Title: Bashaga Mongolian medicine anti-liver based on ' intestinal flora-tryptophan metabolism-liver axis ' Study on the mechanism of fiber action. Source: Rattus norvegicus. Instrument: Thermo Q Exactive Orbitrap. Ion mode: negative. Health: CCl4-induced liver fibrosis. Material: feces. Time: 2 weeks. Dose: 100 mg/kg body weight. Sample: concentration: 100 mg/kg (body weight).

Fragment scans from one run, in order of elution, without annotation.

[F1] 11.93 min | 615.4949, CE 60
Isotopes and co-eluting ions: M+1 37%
(61.987,100)

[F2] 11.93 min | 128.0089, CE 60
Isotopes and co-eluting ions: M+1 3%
(58.013,64), (66.067,49), (99.898,63), (99.925,100), (120.032,64)

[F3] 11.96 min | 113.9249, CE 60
(97.930,100), (113.925,21)

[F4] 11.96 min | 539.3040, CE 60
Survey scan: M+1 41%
(99.924,100), (115.919,30), (116.927,21), (495.426,5)

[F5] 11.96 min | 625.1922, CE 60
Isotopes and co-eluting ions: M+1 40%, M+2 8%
(53.015,4), (53.032,4), (61.987,12), (88.901,5), (99.924,100), (279.286,5), (346.225,6)

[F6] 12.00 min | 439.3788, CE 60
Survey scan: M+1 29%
(73.028,100), (78.038,7), (99.925,9), (115.919,9), (151.142,8), (404.150,8)

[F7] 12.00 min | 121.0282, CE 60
(51.323,15), (52.501,13), (56.862,16), (57.428,16), (61.987,100), (63.722,14), (69.777,13), (86.030,15), (92.342,25)

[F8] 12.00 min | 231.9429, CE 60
(61.987,100)

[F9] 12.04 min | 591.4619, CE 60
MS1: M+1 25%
(61.987,100), (103.060,29), (118.916,30), (142.997,25), (201.117,30), (331.233,30), (422.332,33), (433.468,32), (434.070,28)

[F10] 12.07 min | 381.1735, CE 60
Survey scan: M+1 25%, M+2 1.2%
(99.924,97), (100.932,9), (115.919,17), (116.927,100), (117.927,6)

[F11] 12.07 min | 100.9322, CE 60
(99.924,100), (100.925,8), (100.932,7), (100.960,3)

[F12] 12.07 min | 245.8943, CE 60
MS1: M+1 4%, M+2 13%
(61.987,100)

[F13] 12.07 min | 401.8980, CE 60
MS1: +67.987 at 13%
(61.987,100)

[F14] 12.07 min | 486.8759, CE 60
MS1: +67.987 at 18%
(70.905,19), (76.289,20), (92.342,100), (98.951,20), (166.326,19), (186.312,20), (187.964,20), (352.643,22), (355.494,19), (439.594,23)

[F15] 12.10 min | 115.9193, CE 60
(99.924,100), (100.925,8), (115.919,12)

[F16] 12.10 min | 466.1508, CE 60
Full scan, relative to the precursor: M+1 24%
(58.066,9), (75.960,9), (96.959,100), (99.924,22), (116.927,18), (161.186,10), (248.131,11)

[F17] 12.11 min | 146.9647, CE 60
(61.987,100)

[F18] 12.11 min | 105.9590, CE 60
(55.793,2), (65.013,6), (66.779,2), (71.276,2), (105.959,100)

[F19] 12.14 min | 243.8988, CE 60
(61.987,100)

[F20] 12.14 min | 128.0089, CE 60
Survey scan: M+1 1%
(61.760,56), (66.147,59), (71.330,61), (92.342,98), (92.661,70), (99.924,100)

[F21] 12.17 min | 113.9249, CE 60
(97.930,100), (113.925,22)

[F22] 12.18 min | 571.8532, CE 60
(93.892,89), (100.082,91), (152.041,83), (254.877,97), (265.319,83), (383.750,100)

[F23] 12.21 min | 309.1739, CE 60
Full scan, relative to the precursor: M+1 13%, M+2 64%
(79.956,51), (95.951,7), (96.959,100), (111.139,6), (288.200,7)

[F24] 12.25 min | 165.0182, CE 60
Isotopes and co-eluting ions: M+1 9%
(66.008,100), (88.245,18), (89.924,38), (92.341,26), (100.030,18), (108.273,20)

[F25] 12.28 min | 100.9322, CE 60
(99.924,100), (100.924,9), (100.932,8), (100.959,7)

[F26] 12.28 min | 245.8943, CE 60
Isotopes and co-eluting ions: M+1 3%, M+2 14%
(61.987,100)

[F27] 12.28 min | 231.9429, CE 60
(61.987,100)

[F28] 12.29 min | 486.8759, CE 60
(89.025,85), (144.964,83), (242.258,75), (371.028,100), (386.995,97)

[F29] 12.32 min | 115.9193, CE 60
(99.924,100), (100.924,8), (115.919,12)

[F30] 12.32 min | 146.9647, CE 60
(61.987,100)

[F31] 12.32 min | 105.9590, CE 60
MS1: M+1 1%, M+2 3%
(56.932,1), (63.065,2), (65.013,7), (105.959,100)

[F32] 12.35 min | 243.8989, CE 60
(61.987,100)

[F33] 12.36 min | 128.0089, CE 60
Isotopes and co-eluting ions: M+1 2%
(51.074,75), (67.254,88), (94.513,100)

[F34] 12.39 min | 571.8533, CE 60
(92.341,100), (97.162,45), (148.272,49), (182.256,52), (192.776,47), (262.086,45)

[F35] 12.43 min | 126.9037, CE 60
(65.013,3), (99.924,3), (121.013,3), (126.904,100)

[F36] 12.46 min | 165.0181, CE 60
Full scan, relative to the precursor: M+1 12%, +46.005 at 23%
(66.008,100), (86.104,15), (89.924,15), (106.301,14)

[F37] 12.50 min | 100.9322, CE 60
(99.924,100), (100.924,8), (100.932,7), (100.959,10)

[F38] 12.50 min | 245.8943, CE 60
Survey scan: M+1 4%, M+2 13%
(61.987,100)

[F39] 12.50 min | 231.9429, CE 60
(61.987,100)

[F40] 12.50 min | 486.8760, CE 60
(88.091,78), (111.101,67), (146.964,87), (184.148,100), (289.277,92), (293.230,96), (395.306,91), (439.350,86)

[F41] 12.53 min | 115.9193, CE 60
(99.924,100), (100.924,9), (115.919,13)

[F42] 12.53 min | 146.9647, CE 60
(61.987,100)

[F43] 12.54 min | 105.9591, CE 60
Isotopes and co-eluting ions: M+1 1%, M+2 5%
(54.014,1), (64.005,2), (65.013,6), (102.018,1), (105.959,100)

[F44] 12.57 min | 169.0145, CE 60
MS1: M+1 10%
(55.055,11), (65.997,100), (91.022,10), (114.008,20)

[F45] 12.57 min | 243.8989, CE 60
(61.987,100)

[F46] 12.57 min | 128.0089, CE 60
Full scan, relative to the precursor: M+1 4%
(65.159,88), (79.708,100)

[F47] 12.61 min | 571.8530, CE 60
(103.141,98), (269.741,98), (447.000,100), (466.073,89), (491.144,100), (513.672,94), (524.051,92)

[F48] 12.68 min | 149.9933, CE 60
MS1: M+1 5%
(60.074,51), (61.987,100), (63.991,88), (67.076,50), (82.017,55), (86.058,69), (122.092,58)

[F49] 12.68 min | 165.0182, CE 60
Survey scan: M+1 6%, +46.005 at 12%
(61.009,17), (64.096,17), (66.008,100), (69.040,23), (71.909,17), (89.924,86), (142.106,19), (154.051,21)

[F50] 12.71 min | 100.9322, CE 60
(99.924,100), (100.924,8), (100.932,8), (100.959,7)

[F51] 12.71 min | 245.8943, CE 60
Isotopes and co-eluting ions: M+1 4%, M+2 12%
(61.987,100)

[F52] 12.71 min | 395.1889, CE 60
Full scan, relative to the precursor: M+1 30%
(99.924,100), (116.927,87), (183.011,26), (323.289,19), (331.389,19), (389.177,15)

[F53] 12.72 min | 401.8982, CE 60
(61.987,100)

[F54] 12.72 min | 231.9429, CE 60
(61.987,100)

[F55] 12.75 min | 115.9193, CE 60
(99.924,100), (100.924,9), (115.919,13)

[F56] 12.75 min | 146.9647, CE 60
(61.987,100)

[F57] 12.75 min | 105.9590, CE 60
(64.005,2), (65.013,7), (73.070,1), (105.959,100)

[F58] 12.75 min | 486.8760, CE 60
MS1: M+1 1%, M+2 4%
(71.272,68), (72.192,69), (78.205,74), (82.911,62), (93.401,100), (186.979,79), (349.531,84), (407.233,82)

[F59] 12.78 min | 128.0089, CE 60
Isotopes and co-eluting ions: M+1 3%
(56.563,71), (60.783,76), (66.544,70), (82.223,81), (92.345,100), (111.490,82)

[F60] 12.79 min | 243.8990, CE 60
(61.987,100)

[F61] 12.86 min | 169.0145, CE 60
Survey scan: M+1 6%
(54.041,19), (65.997,100), (68.896,21), (84.949,21), (137.834,19), (161.205,21), (165.016,18)

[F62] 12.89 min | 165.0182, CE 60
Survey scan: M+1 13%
(54.630,10), (62.468,12), (63.159,10), (63.870,10), (64.709,10), (66.008,100), (78.132,12), (84.277,12), (89.924,13), (108.535,12)
(139.093,11)

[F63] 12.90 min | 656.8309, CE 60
(134.133,90), (257.179,100), (302.906,69), (373.804,88), (375.305,87), (422.400,81)
